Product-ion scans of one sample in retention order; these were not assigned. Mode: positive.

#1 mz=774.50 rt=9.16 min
Product m/z abundance
750.742     12
752.459     9
755.719     17
756.717     9
757.364     26
758.367     11
758.717     21
759.224     18
759.717     12
760.225     10
761.394     100
762.396     42
763.405     24
764.367     25
765.377     13
766.473     9
766.723     13
767.222     10
767.468     27
769.729     9
770.225     11
772.715     10

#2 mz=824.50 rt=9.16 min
Product m/z abundance
177.112     3
797.737     3
801.389     32
802.385     13
803.203     3
803.382     8
803.482     3
805.418     100
806.421     38
807.232     4
807.423     24
808.442     12
809.455     4
811.493     12
812.251     4
812.480     5
817.491     3
819.399     4
819.796     4
821.253     3
821.508     5
822.005     3

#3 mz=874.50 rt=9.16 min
Product m/z abundance
849.046     12
850.296     12
850.455     77
851.462     100
852.482     29
853.031     16
853.279     19
853.536     43
853.780     17
854.284     13
855.509     12
857.038     12
857.323     34
858.321     18
860.294     12
863.532     12
867.524     12
868.517     100
869.525     42
870.515     22
872.253     12
874.494     22

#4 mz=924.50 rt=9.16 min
Product m/z abundance
900.573     38
901.412     34
902.305     30
908.303     40
908.561     48
908.811     48
909.068     37
909.314     51
909.560     40
911.046     31
911.265     30
912.553     100
912.812     30
913.072     35
913.290     40
913.539     49
914.238     31
914.563     36
915.052     35
915.562     33
917.527     35
919.323     38

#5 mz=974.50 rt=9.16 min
Product m/z abundance
947.577     39
950.569     45
951.530     47
951.920     45
952.269     42
953.507     41
954.824     51
956.283     44
957.389     40
957.561     41
958.121     42
958.566     46
959.932     39
961.327     44
961.544     40
963.382     40
965.458     38
968.356     50
968.828     61
971.357     44
971.561     57
972.388     100

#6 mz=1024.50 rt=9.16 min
Product m/z abundance
992.906     71
1001.579    93
1002.302    72
1003.598    53
1004.550    95
1005.020    72
1006.259    80
1007.865    53
1008.436    67
1008.983    67
1009.474    55
1010.328    55
1011.488    87
1012.453    55
1012.645    64
1014.018    78
1015.351    57
1016.337    79
1017.630    85
1018.609    91
1020.338    100
1022.582    89

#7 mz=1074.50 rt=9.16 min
Product m/z abundance
926.360     54
1045.428    60
1052.518    53
1053.268    47
1053.526    100
1056.395    69
1057.991    55
1059.008    61
1061.252    42
1062.620    68
1062.988    89
1063.308    74
1063.512    52
1063.650    85
1064.258    45
1067.306    51
1067.579    75
1068.493    50
1068.621    72
1069.591    64
1071.284    45
1071.414    44

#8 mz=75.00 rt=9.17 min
Product m/z abundance
51.023      2
52.030      2
53.002      6
53.041      6
54.034      6
56.048      2
58.029      2
59.050      100
60.048      6
60.079      9
61.041      19
69.044      31
70.065      5

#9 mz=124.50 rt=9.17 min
Product m/z abundance
55.054      4
56.048      5
58.064      71
59.047      13
59.070      22
65.039      12
70.064      9
72.080      12
73.064      6
77.038      11
81.068      5
91.054      5
95.047      6
109.009     8
109.068     4
114.091     4
115.057     6
116.073     6
118.085     100
119.086     6
121.026     8
122.098     7

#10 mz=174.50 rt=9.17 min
Product m/z abundance
70.066      33
84.961      29
91.055      30
95.061      22
105.035     28
107.050     25
111.084     23
118.084     29
120.085     22
133.066     24
135.046     45
135.094     27
139.073     22
149.026     80
152.143     29
160.093     32
162.058     48
162.114     100
163.042     34
167.080     26
170.094     22
171.105     25

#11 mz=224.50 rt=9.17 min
Product m/z abundance
59.050      33
73.065      100
118.067     27
130.067     34
131.108     62
141.008     16
149.024     60
159.069     26
160.076     28
165.059     29
170.061     16
173.080     16
188.072     35
203.142     15
205.162     46
206.083     57
207.162     90
217.109     18
219.059     37
219.178     15
221.081     28
222.112     16

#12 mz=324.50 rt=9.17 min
Product m/z abundance
59.059      17
85.029      27
180.101     19
213.097     20
215.115     21
231.056     27
241.097     24
255.113     23
256.103     27
274.096     14
283.111     49
301.122     67
302.101     21
309.145     21
311.117     14
313.164     23
314.129     100
315.136     32
316.127     19
317.113     27
318.108     14
321.126     14

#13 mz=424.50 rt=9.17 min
Product m/z abundance
89.060      77
133.087     100
175.100     21
177.112     74
221.085     19
221.140     28
227.051     19
299.143     28
314.136     34
332.142     25
384.077     32
384.239     35
392.751     22
403.184     26
404.238     24
406.062     37
406.250     32
406.752     20
413.272     24
414.766     45
415.260     48
419.184     22

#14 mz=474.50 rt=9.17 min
Product m/z abundance
133.085     35
147.067     33
341.021     100
342.019     33
369.120     29
407.069     29
422.037     58
429.086     66
430.085     28
443.289     32
445.118     100
446.119     39
447.112     34
452.184     26
453.210     33
457.265     37
459.287     31
461.170     26
463.150     43
465.270     44
466.022     64
470.184     28

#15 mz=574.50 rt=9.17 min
Product m/z abundance
89.058      34
133.084     72
177.110     37
239.147     19
324.058     17
327.202     19
371.227     17
396.041     30
545.318     56
545.817     28
552.158     25
553.827     48
554.329     24
562.337     55
562.846     23
564.351     31
565.294     22
567.331     100
567.824     36
568.333     18
569.248     20
569.322     26

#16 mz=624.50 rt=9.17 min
Product m/z abundance
89.060      21
133.087     48
355.070     64
589.348     47
589.851     30
590.344     23
597.860     59
598.358     54
605.289     26
606.372     60
606.875     38
607.370     31
608.321     27
608.371     29
610.184     100
611.182     53
612.180     38
613.345     26
615.440     21
619.871     47
620.365     33
620.873     22

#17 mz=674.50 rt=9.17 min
Product m/z abundance
120.081     68
177.088     100
235.109     22
240.135     19
253.118     14
268.130     15
324.156     34
337.153     16
382.174     23
383.166     14
497.199     42
498.192     15
594.219     18
610.751     17
611.249     36
612.230     19
654.266     34
654.765     25
655.271     15
657.289     13
663.270     13
663.766     16

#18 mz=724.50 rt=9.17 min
Product m/z abundance
120.081     33
177.087     95
324.156     44
497.199     22
611.244     20
654.267     23
654.762     26
690.277     15
698.789     84
699.287     100
699.788     61
700.291     28
700.785     18
709.778     45
710.278     38
710.776     21
717.766     50
718.266     47
718.767     27
719.266     16
720.767     26
721.275     26

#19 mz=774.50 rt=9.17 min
Product m/z abundance
751.246     12
755.717     14
756.728     14
757.355     35
757.714     11
758.234     12
758.365     12
758.721     16
759.228     19
759.722     10
760.226     11
760.996     10
761.392     100
762.386     49
763.399     30
764.381     23
766.711     10
767.214     12
767.470     21
769.483     10
769.720     14
770.226     12

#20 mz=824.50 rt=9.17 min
Product m/z abundance
133.086     3
801.379     27
802.388     13
803.388     7
804.459     4
805.421     100
806.425     38
807.429     27
808.431     12
808.835     4
809.338     3
809.438     3
811.493     13
812.488     6
814.563     4
817.268     4
819.722     3
820.493     4
821.260     5
821.509     4
821.750     4
824.488     28

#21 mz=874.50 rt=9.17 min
Product m/z abundance
850.450     77
851.449     92
852.437     12
852.493     23
853.029     14
853.276     25
853.532     25
853.783     19
854.310     13
854.482     11
856.031     11
857.314     22
858.336     14
859.324     15
859.531     11
861.522     14
868.516     100
869.313     18
869.518     46
870.512     22
871.261     16
871.504     11

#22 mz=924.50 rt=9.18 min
Product m/z abundance
895.521     22
902.542     19
904.561     26
905.308     22
908.282     31
908.579     23
908.818     25
909.065     28
909.231     18
909.309     19
909.565     31
912.317     18
912.537     100
913.549     64
914.558     29
915.251     25
916.306     20
917.491     37
918.505     21
919.295     18
919.543     22
919.824     22

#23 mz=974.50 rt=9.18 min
Product m/z abundance
952.494     43
952.561     76
953.579     39
955.285     49
956.581     92
956.920     50
957.317     38
957.547     45
958.571     58
959.807     50
960.120     41
960.358     50
963.331     47
963.479     43
964.486     55
965.483     41
966.311     48
970.028     39
970.823     40
971.360     63
971.571     40
972.383     100

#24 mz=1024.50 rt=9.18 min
Product m/z abundance
1001.802    49
1001.906    45
1002.578    67
1004.348    47
1005.002    55
1008.587    52
1009.523    77
1010.745    42
1010.998    54
1011.302    62
1011.610    48
1011.953    50
1012.972    85
1013.769    55
1015.437    58
1015.551    48
1016.365    76
1018.265    56
1018.605    66
1019.335    44
1019.584    60
1020.608    100

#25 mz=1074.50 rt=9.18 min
Product m/z abundance
926.350     59
927.364     60
1045.424    54
1050.847    45
1053.258    100
1053.510    58
1054.277    61
1054.477    48
1058.358    77
1059.041    51
1059.277    59
1059.955    47
1062.614    57
1063.252    64
1064.007    49
1066.645    56
1067.570    95
1068.568    84
1069.528    62
1070.624    54
1071.423    55
1072.992    43

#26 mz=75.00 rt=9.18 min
Product m/z abundance
51.021      3
53.002      7
53.041      6
58.027      3
58.065      5
59.049      100
60.078      5
61.025      3
61.038      3
65.038      5
69.043      25
70.043      5
70.063      5
72.079      8
73.062      3

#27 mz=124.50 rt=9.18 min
Product m/z abundance
55.053      6
58.065      79
59.049      16
59.072      26
61.035      6
65.038      18
67.052      9
70.064      15
72.080      9
73.063      12
77.040      8
79.054      7
91.053      6
100.075     5
103.051     5
108.081     8
114.064     9
115.059     5
116.063     10
118.086     100
119.090     7
121.032     7

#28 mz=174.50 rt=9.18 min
Product m/z abundance
73.064      21
84.959      17
91.056      20
103.042     18
105.035     19
109.102     16
119.051     21
130.066     30
131.086     17
132.083     17
135.044     30
135.105     18
136.078     17
149.024     69
151.106     18
153.092     35
157.096     21
162.055     21
162.115     100
163.040     38
163.124     31
170.096     29

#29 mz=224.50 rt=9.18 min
Product m/z abundance
59.048      23
73.064      100
77.037      14
91.054      15
93.068      11
115.052     11
118.062     24
130.064     32
131.106     29
141.006     10
146.059     15
149.022     28
160.075     14
165.054     10
181.088     13
188.071     19
205.160     36
206.081     25
207.160     49
219.058     15
219.174     10
220.181     12

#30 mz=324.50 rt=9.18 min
Product m/z abundance
180.102     26
215.120     14
231.057     25
241.095     67
242.101     15
255.113     17
256.096     34
271.110     14
283.109     76
283.176     14
284.114     17
285.121     12
301.120     65
302.107     22
303.128     15
309.124     14
313.165     17
314.131     100
315.135     41
316.113     22
317.110     29
318.113     13

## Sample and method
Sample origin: Homo sapiens
MS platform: TripleTOF 5600+
Sample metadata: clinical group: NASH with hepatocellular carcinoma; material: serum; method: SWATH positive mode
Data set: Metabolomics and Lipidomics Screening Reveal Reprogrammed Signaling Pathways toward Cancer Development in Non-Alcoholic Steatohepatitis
